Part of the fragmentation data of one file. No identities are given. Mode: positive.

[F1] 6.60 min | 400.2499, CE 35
[154.0863,30]
[171.1127,6]
[172.0968,56]
[245.1496,5]
[265.1314,5]
[305.6995,6]
[314.7048,14]
[327.7127,51]
[328.2141,18]
[336.2261,6]
[336.7173,10]
[342.2025,4]
[367.2337,11]
[381.3146,4]
[382.2394,4]
[383.3307,8]
[390.7531,11]
[391.2445,100]
[391.7456,34]
[392.2484,8]

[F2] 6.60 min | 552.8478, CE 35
[172.0969,12]
[215.1390,4]
[232.1657,5]
[263.1601,36]
[342.2024,4]
[367.2338,20]
[385.2445,89]
[386.2477,15]
[421.7709,39]
[422.2722,15]
[458.2975,31]
[459.3020,6]
[467.3026,100]
[467.8039,41]
[468.3053,8]
[476.3078,83]
[477.3109,17]
[531.3502,7]
[543.8422,17]
[544.3433,10]

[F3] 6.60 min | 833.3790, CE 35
[310.1368,5]
[332.1326,6]
[350.1430,20]
[368.1538,100]
[369.1556,4]
[438.2320,7]
[448.2168,5]
[466.2271,42]
[467.2229,23]
[582.2504,7]
[678.3076,22]
[679.3034,22]
[696.3182,6]
[776.3573,4]
[815.3670,57]
[816.3684,7]

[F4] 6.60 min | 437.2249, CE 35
[155.0812,15]
[173.0921,42]
[201.0869,71]
[303.1660,8]
[316.1138,27]
[363.1652,13]
[364.1897,7]
[371.6769,29]
[372.1775,9]
[391.2844,22]
[401.7063,16]
[414.2215,20]
[414.7141,64]
[415.1824,12]
[415.2159,17]
[419.2138,9]
[419.7061,40]
[420.2079,15]
[426.3802,6]
[428.2196,54]
[428.7114,100]
[429.2126,28]

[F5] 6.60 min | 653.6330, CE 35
[256.0906,17]
[400.1445,14]
[513.2294,36]
[531.2368,18]
[562.6005,17]
[562.9335,15]
[590.7702,20]
[591.2708,13]
[593.6059,15]
[593.9409,24]
[599.6105,81]
[599.9443,70]
[600.2788,28]
[605.6137,43]
[605.9485,31]
[606.2826,17]
[641.2938,58]
[641.6254,59]
[641.7954,37]
[641.9564,100]
[642.2912,72]
[642.6223,19]

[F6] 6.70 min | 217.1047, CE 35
[126.0914,12]
[144.0808,100]
[145.0841,6]
[155.0703,6]
[170.1174,10]
[171.0916,13]
[172.0966,6]
[173.1073,12]
[176.9718,5]
[189.1022,4]
[198.0586,8]
[198.1124,42]
[199.1157,5]
[200.0707,5]
[200.0917,11]
[200.1281,24]

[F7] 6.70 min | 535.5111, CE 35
[282.1503,10]
[319.1723,7]
[416.2249,100]
[417.2279,19]
[450.2250,4]
[459.5563,6]
[483.2354,23]
[483.5697,16]
[483.9039,6]
[515.7692,5]
[516.9184,5]
[517.2516,5]
[526.2496,56]
[526.5839,42]
[526.9180,18]
[527.2525,6]

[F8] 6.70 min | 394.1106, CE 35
[330.0927,6]
[342.0945,6]
[357.1103,47]
[363.1100,31]
[370.0999,8]
[372.1155,22]
[379.1050,100]
[380.1059,5]
[385.1052,46]
[386.1096,10]

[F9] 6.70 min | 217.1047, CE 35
[84.0807,9]
[126.0914,29]
[133.1010,8]
[135.1168,6]
[147.1168,9]
[155.0703,13]
[161.1324,13]
[170.0963,7]
[170.1175,27]
[172.0967,7]
[173.0808,7]
[175.1482,6]
[189.1022,10]
[190.0860,7]
[198.0583,18]
[198.0915,6]
[198.1125,100]
[199.0613,7]
[199.1155,13]
[200.0707,7]
[200.0916,16]
[200.1282,43]

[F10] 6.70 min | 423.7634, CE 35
[217.1331,13]
[226.1546,5]
[245.1281,13]
[293.1891,27]
[293.6906,7]
[301.7025,47]
[302.2039,13]
[308.6815,4]
[350.2288,100]
[350.7302,36]
[351.2293,8]
[365.2235,6]
[373.2228,4]
[374.2289,19]
[374.7304,7]
[414.7577,10]
[415.2581,4]

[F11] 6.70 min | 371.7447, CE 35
[172.0968,6]
[341.2182,30]
[341.7198,9]
[354.2253,5]
[362.7396,100]
[363.2404,34]
[363.7414,5]

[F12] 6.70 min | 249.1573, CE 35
[158.9971,50]
[159.9923,12]
[176.9714,10]
[178.9997,14]
[193.1219,42]
[194.0131,4]
[205.0155,31]
[208.9435,26]
[220.9978,5]
[221.0332,7]
[222.0184,9]
[222.9513,4]
[225.9148,39]
[226.8970,11]
[226.9226,68]
[226.9540,100]
[230.8899,12]
[243.9252,5]

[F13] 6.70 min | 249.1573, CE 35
[138.0524,14]
[158.9976,35]
[159.9927,18]
[189.0242,28]
[193.1221,100]
[200.1431,9]
[203.0225,11]
[204.1017,11]
[205.0155,18]
[207.8929,11]
[212.1431,11]
[221.0330,58]
[225.9149,10]
[226.9227,48]
[226.9537,20]
[230.1386,56]
[230.1536,28]
[230.8899,12]
[231.0183,16]
[231.1404,10]
[232.0965,11]
[239.0434,21]

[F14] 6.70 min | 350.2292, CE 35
[129.1023,100]
[130.1055,5]
[173.1283,6]
[201.1232,9]
[226.1549,73]
[227.1580,7]
[235.1473,7]
[264.9300,5]
[277.6925,12]
[282.9046,24]
[291.6895,24]
[292.1908,5]
[293.1894,7]
[300.6948,59]
[300.9154,14]
[301.1963,16]
[301.7026,33]
[302.2040,8]
[332.7106,8]
[341.2235,75]
[341.7251,24]
[342.2224,6]

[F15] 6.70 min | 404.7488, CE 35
[154.0863,27]
[172.0969,10]
[197.1285,18]
[215.1391,49]
[216.1426,4]
[232.1656,12]
[254.1476,13]
[289.1700,8]
[310.6905,16]
[311.1924,6]
[319.2036,6]
[374.2224,52]
[374.7240,19]
[375.2262,4]
[386.7380,8]
[387.2013,5]
[395.7435,100]
[396.2372,63]
[396.7363,20]

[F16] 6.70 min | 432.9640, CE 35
[305.1579,21]
[311.1440,9]
[319.1553,23]
[320.9191,9]
[332.1634,11]
[336.1556,9]
[337.1557,25]
[337.6562,7]
[340.6770,15]
[341.1725,13]
[345.6684,6]
[346.1610,42]
[346.6628,11]
[354.6743,47]
[355.1752,17]
[364.8500,100]
[365.1847,46]
[383.1866,8]
[388.8645,8]
[406.9483,10]
[407.8702,7]

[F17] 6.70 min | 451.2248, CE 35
[130.0487,5]
[147.0752,24]
[257.1234,22]
[258.1074,22]
[275.1341,18]
[294.1664,38]
[298.1177,5]
[315.1444,20]
[364.1927,10]
[378.1898,54]
[378.6913,22]
[427.1604,11]
[433.7059,8]
[434.2038,5]
[435.7171,6]
[436.7183,8]
[441.2351,67]
[442.2192,20]
[442.2417,5]
[442.7115,100]
[443.2125,46]
[443.7138,7]

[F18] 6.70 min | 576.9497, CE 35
[333.1658,9]
[351.1763,6]
[499.9083,29]
[500.2424,26]
[500.5766,9]
[505.9119,100]
[506.2460,74]
[506.5798,29]
[506.9136,7]
[538.9338,6]
[539.2683,6]
[542.2631,14]
[542.5973,11]
[542.9308,5]
[559.5978,6]
[559.9291,5]
[565.2703,24]
[565.6036,24]
[565.9365,14]
[566.2690,4]

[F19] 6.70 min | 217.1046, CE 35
[80.9479,19]
[84.0807,6]
[126.0914,37]
[127.0946,5]
[144.0808,88]
[155.0700,7]
[171.0916,12]
[173.0804,6]
[173.1073,10]
[174.0209,8]
[176.9721,7]
[189.1019,6]
[190.0160,8]
[190.0854,5]
[194.9823,8]
[198.1123,100]
[199.0961,5]
[199.1159,14]
[200.0707,6]
[200.0915,8]
[200.1280,54]
[200.1433,50]

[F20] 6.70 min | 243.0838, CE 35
[115.0365,9]
[154.0863,20]
[169.0473,6]
[172.0969,34]
[197.1288,11]
[198.0213,6]
[201.8648,21]
[201.9559,52]
[202.8951,17]
[207.0653,10]
[211.0159,15]
[218.9950,10]
[219.8755,6]
[219.9665,100]
[220.9056,11]
[220.9691,8]
[224.1035,8]
[225.0731,23]
[225.1245,7]
[225.9115,46]
[234.0942,8]
[234.1463,13]

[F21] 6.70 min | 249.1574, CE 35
[86.0962,11]
[110.0712,9]
[138.0525,10]
[158.9975,57]
[159.9929,27]
[176.9717,9]
[188.1069,13]
[189.0243,22]
[193.1223,66]
[205.0158,20]
[208.9434,16]
[221.0333,23]
[221.1031,75]
[225.9148,19]
[226.9227,38]
[226.9540,30]
[230.1385,100]
[231.0188,29]
[231.1126,15]
[231.1410,18]
[231.1741,9]
[231.2106,11]

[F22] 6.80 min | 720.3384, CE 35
[460.2398,31]
[597.2980,25]
[609.2613,50]
[609.7628,32]
[615.3100,94]
[616.3122,27]
[644.3006,100]
[644.6347,93]
[644.9686,52]
[645.3013,30]
[652.3228,26]
[652.8202,30]
[658.7961,53]
[659.2972,31]
[668.6479,62]
[668.9821,58]
[669.3164,39]
[674.6517,25]
[682.9771,24]
[708.3311,78]
[708.6649,73]
[708.9989,48]

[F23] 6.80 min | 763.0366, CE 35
[460.2391,20]
[472.2379,20]
[615.3095,100]
[616.3124,26]
[705.6742,28]
[706.0078,25]
[711.3459,100]
[711.6803,93]
[712.0142,54]
[712.3484,22]
[717.3499,23]
[717.6834,23]
[720.3381,19]
[720.6729,23]
[722.8435,32]
[723.3444,24]
[729.8577,23]
[730.3505,22]
[751.0285,50]
[751.3615,68]
[751.6946,49]
[752.0267,20]

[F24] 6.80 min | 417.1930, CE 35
[127.0859,65]
[154.0867,4]
[155.0809,79]
[172.0967,4]
[252.1336,22]
[340.1555,100]
[340.6569,31]
[367.1611,19]
[368.1562,100]
[369.1593,14]
[388.6819,19]
[389.1835,7]
[408.1875,22]
[408.2471,6]
[408.6837,9]

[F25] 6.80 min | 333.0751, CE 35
[169.0062,10]
[201.0324,100]
[201.1230,4]
[264.9605,4]

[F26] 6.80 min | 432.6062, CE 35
[156.0762,44]
[183.1122,26]
[201.1230,25]
[229.1179,43]
[231.0608,9]
[286.1398,5]
[308.1587,100]
[309.1613,4]
[336.1553,68]
[344.1448,5]
[346.0875,8]
[365.4324,12]
[422.2143,9]
[422.7147,5]
[425.9636,6]

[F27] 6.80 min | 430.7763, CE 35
[154.0863,10]
[171.1129,6]
[172.0969,7]
[197.1286,4]
[215.1391,21]
[306.2028,21]
[336.7182,14]
[337.2198,4]
[345.2316,5]
[367.2342,6]
[385.2448,15]
[391.2448,5]
[400.2502,56]
[400.7512,22]
[401.2525,5]
[412.7660,11]
[421.7717,100]
[422.2719,70]
[422.7730,16]

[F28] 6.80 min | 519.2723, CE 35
[243.1339,8]
[245.0768,7]
[357.2243,23]
[389.2036,39]
[389.7049,16]
[439.7273,17]
[440.2287,8]
[453.7249,100]
[454.2258,48]
[454.7271,10]
[462.7299,10]
[463.2316,4]
[510.2667,22]
[510.7680,10]

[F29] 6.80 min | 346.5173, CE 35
[132.1019,7]
[319.1750,10]
[325.1785,100]
[325.8470,14]
[331.1820,25]
[331.8508,5]

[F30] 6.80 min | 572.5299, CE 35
[308.1578,52]
[460.2407,40]
[472.2396,34]
[478.2515,25]
[483.7291,40]
[484.2296,21]
[486.9071,51]
[487.2418,37]
[533.7614,32]
[534.0115,40]
[534.2629,23]
[547.7584,56]
[548.2597,29]
[558.2685,33]
[558.6027,22]
[559.2680,41]
[559.5175,37]
[559.7678,27]
[563.5234,64]
[563.7723,100]
[564.0214,98]
[564.2719,44]

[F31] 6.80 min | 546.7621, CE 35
[303.1774,29]
[416.1628,9]
[431.2358,28]
[465.7353,62]
[466.2364,25]
[477.7351,12]
[486.7404,100]
[487.2420,42]
[487.7434,9]
[497.2234,14]
[504.7404,33]
[505.2418,16]
[510.7407,9]
[519.7457,61]
[520.2467,33]
[520.7473,9]
[528.5135,18]
[528.7510,84]
[529.2523,38]
[530.7225,22]
[531.2237,36]
[531.7243,12]

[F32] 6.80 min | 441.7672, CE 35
[154.0862,39]
[172.0968,6]
[197.1285,29]
[215.1390,100]
[216.1425,8]
[289.1698,5]
[306.2022,70]
[307.2059,8]
[328.1841,27]
[334.7010,10]
[347.7088,11]
[348.2102,4]
[385.2446,28]
[386.2477,4]
[407.2263,10]
[411.2406,24]
[411.7418,8]
[432.7613,58]
[433.2620,20]
[433.7487,8]
[434.9452,7]

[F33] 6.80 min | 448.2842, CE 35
[154.0863,17]
[171.1128,19]
[172.0969,21]
[189.1236,5]
[290.6940,8]
[342.2021,37]
[343.2057,5]
[354.2260,90]
[354.7274,29]
[355.2289,5]
[359.2287,13]
[362.7393,10]
[366.7421,4]
[375.2552,12]
[375.7471,44]
[376.2486,19]
[384.2604,21]
[384.7622,5]
[430.2401,4]
[439.2788,100]
[439.7739,72]
[440.2739,22]

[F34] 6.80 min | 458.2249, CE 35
[156.0752,47]
[266.1601,11]
[308.1581,100]
[314.1346,8]
[365.4323,17]
[365.6841,13]
[421.7115,8]
[422.2133,18]
[422.7152,11]
[425.9638,42]
[426.2142,35]
[426.4656,19]
[435.2171,9]
[439.8767,12]
[441.3201,31]
[443.5323,8]
[447.8165,23]
[448.0159,17]
[449.2101,17]
[449.5428,9]
[451.2173,24]
[451.4177,16]

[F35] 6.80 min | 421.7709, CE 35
[154.0863,6]
[172.0969,9]
[327.7126,22]
[328.2142,8]
[391.2446,19]
[391.7459,7]
[412.7656,100]
[413.2671,37]
[413.7689,7]
[414.9352,6]

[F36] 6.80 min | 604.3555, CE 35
[263.1590,8]
[324.1910,5]
[342.2013,68]
[343.2043,6]
[433.2649,100]
[434.2672,12]

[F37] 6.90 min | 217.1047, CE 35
[80.9470,6]
[126.0906,4]
[176.9271,6]
[176.9716,100]
[190.0031,9]
[193.8806,4]
[194.9822,21]
[198.1123,12]
[199.9877,15]
[200.1277,7]
[208.0140,20]

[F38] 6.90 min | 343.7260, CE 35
[154.0863,7]
[171.1127,16]
[172.0968,12]
[186.1363,11]
[189.1233,7]
[270.6969,6]
[271.1886,32]
[279.7023,9]
[299.1599,5]
[327.1126,6]
[334.7206,100]
[335.2221,29]

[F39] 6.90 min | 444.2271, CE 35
[219.1339,8]
[320.1804,4]
[368.7029,10]
[373.6950,43]
[374.1965,16]
[377.7081,56]
[378.2098,23]
[378.7112,4]
[382.7003,84]
[383.2018,32]
[383.7032,7]
[391.7055,90]
[392.2069,29]
[392.7080,5]
[407.2136,5]
[417.2111,5]
[426.2168,12]
[426.7174,5]
[429.0882,9]
[435.2214,100]
[435.7228,38]
[436.2240,8]

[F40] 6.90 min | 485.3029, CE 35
[154.0862,9]
[172.0968,16]
[263.1601,35]
[342.2021,9]
[354.2259,50]
[354.7274,18]
[391.2441,5]
[399.7576,100]
[400.2591,39]
[400.7604,7]
[476.2990,9]
[476.7958,6]

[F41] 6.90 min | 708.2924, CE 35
[510.2377,26]
[613.2552,14]
[618.9232,33]
[619.2567,24]
[619.5910,13]
[624.9267,70]
[625.2609,56]
[625.5939,25]
[630.2634,16]
[630.5978,15]
[639.5953,27]
[639.9295,26]
[640.2639,14]
[649.7653,13]
[668.6060,56]
[668.9402,49]
[669.2740,26]
[674.6096,14]
[687.6149,13]
[696.2867,100]
[696.6190,70]
[696.9526,33]

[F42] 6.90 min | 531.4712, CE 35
[223.1076,45]
[251.1026,16]
[348.6544,20]
[399.1784,16]
[413.1758,64]
[413.6773,27]
[425.6919,22]
[427.5091,33]
[427.8436,19]
[433.5128,35]
[433.8471,24]
[434.6969,26]
[439.6889,29]
[448.6945,100]
[449.1959,45]
[449.6959,17]
[477.2052,16]
[477.7002,36]
[478.2014,16]
[522.4655,50]
[522.7161,42]
[522.9665,22]

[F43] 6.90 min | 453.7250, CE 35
[173.1284,4]
[235.1188,8]
[245.0767,7]
[282.1741,6]
[288.2028,5]
[296.1715,11]
[316.1137,5]
[331.6899,11]
[357.2242,16]
[389.2034,100]
[389.7048,39]
[390.2063,9]
[405.1983,7]
[410.1895,11]
[439.7271,83]
[440.2285,32]
[440.7300,7]
[444.7192,14]
[445.2206,5]

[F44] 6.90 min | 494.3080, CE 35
[154.0863,15]
[171.1129,9]
[172.0969,12]
[324.1912,7]
[342.2021,100]
[343.2054,13]
[359.2284,12]
[367.2340,8]
[385.2445,29]
[400.2493,25]
[421.7717,12]
[422.2717,6]
[430.2843,9]
[433.2655,45]
[434.2681,9]
[450.2323,12]
[475.4691,10]
[476.3082,55]
[477.3117,9]
[485.3025,56]
[485.7998,37]
[486.3005,13]

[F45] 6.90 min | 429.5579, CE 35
[129.1023,7]
[173.0921,6]
[218.1498,15]
[274.1577,18]
[311.1528,8]
[320.1581,8]
[324.6814,9]
[347.1927,12]
[352.6717,12]
[359.0284,7]
[361.6768,19]
[370.6818,9]
[372.1155,12]
[404.2215,13]
[409.2134,32]
[409.7154,12]
[411.8814,16]
[413.2265,48]
[413.7282,19]
[417.8847,100]
[418.2188,83]
[418.7205,23]

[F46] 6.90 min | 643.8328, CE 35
[218.1496,6]
[240.1341,7]
[434.2242,18]
[439.1936,12]
[493.2685,30]
[493.7697,11]
[498.6942,8]
[524.2822,10]
[538.7605,8]
[547.3067,6]
[548.7843,11]
[552.2769,35]
[557.7905,16]
[599.3086,10]
[608.3138,20]
[608.8140,8]
[621.2958,6]
[625.8203,14]
[626.3238,11]
[634.8269,100]
[635.3279,50]
[635.8303,10]

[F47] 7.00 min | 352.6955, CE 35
[330.7003,100]
[331.2016,32]
[331.7030,4]

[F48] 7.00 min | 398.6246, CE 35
[325.0977,31]
[326.0915,10]
[334.1031,100]
[376.1206,15]
[381.1061,10]
[381.3151,8]
[390.1123,35]

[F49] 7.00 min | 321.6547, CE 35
[154.0862,23]
[172.0968,46]
[236.1099,20]
[249.1175,100]
[258.1322,66]
[263.1601,6]
[293.8998,5]
[301.1070,6]
[306.2022,7]

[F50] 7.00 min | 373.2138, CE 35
[143.1178,14]
[171.1127,14]
[258.1446,5]
[288.1608,5]
[304.1614,4]
[311.1712,5]
[364.2082,100]
[364.7095,35]
[365.2108,5]

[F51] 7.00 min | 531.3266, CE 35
[154.0862,5]
[324.1916,7]
[342.2021,100]
[343.2055,15]
[433.2655,74]
[434.2688,14]
[522.3211,13]
[522.8223,6]

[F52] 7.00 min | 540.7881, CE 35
[203.1026,12]
[249.0983,5]
[267.1087,13]
[329.2181,4]
[417.7085,8]
[426.7140,8]
[430.7346,12]
[431.2359,5]
[439.7399,11]
[440.2422,5]
[469.2584,28]
[469.7599,14]
[474.2505,21]
[474.7510,11]
[483.2557,100]
[483.7571,44]
[484.2584,10]
[492.2608,8]
[492.7623,4]
[508.2507,7]
[531.7824,27]
[532.2836,14]

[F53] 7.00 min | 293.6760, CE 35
[172.0968,10]
[221.1390,18]
[230.1442,100]
[285.1736,7]

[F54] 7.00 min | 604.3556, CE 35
[263.1604,8]
[324.1921,6]
[342.2025,70]
[343.2046,7]
[416.2388,4]
[433.2661,100]
[434.2673,12]

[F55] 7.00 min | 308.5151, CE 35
[199.1804,100]
[200.1834,10]
[218.1500,49]
[227.1753,72]
[285.8705,21]
[289.9151,8]
[291.1952,14]

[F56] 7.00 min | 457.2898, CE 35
[154.0863,14]
[171.1129,5]
[172.0969,23]
[342.2022,26]
[354.2264,7]
[354.7191,4]
[359.2289,11]
[363.2314,100]
[363.7328,32]
[364.2337,5]
[371.7446,12]
[372.2461,4]
[384.2605,6]
[440.2853,4]
[448.2844,60]
[448.7774,90]
[449.2780,29]
[449.7776,4]

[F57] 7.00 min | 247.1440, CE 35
[188.0704,29]
[189.0739,100]
[190.0767,12]

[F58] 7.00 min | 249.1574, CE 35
[128.1069,6]
[154.0865,12]
[163.0810,9]
[176.0890,8]
[185.0941,100]
[193.1223,81]
[205.0158,17]
[205.0916,9]
[208.9437,24]
[212.0993,76]
[219.1071,58]
[220.0850,15]
[221.1047,7]
[225.9151,11]
[226.9226,50]
[226.9540,19]
[227.1050,13]
[230.8898,41]
[231.1745,12]
[231.2108,11]
[240.1119,27]
[241.1292,7]

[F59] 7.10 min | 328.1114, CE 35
[237.1022,7]
[280.1443,100]
[281.1477,10]
[283.2631,5]
[285.0691,5]

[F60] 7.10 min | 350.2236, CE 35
[171.1127,13]
[172.0967,6]
[189.1234,5]
[277.1947,4]
[278.1776,24]
[286.1995,7]
[341.1840,6]
[341.2182,100]
[341.7105,33]
[342.2111,17]

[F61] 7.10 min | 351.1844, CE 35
[136.0756,15]
[165.0546,5]
[182.0811,20]
[239.1137,8]
[279.1337,100]
[280.1371,14]
[328.1815,20]
[328.6829,7]
[342.1789,8]

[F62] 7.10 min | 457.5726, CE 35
[197.1283,8]
[225.1231,6]
[276.1664,28]
[316.6714,10]
[326.1457,6]
[332.6744,5]
[354.1657,22]
[361.1846,6]
[389.2504,47]
[390.2536,7]
[413.2144,5]
[413.7064,11]
[414.2077,5]
[418.2065,9]
[422.2193,100]
[422.7208,41]
[423.2224,8]
[445.8944,61]
[446.2278,34]

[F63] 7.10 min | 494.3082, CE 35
[154.0862,14]
[172.0967,28]
[246.1336,4]
[263.1600,55]
[264.1634,5]
[324.1915,4]
[342.2020,64]
[343.2053,9]
[359.2287,12]
[363.2313,36]
[363.7327,13]
[400.2500,17]
[400.7512,6]
[408.7630,100]
[409.2644,38]
[409.7659,7]
[433.2656,31]
[434.2685,7]
[458.2966,5]
[485.3026,28]
[485.7969,28]
[486.2968,10]
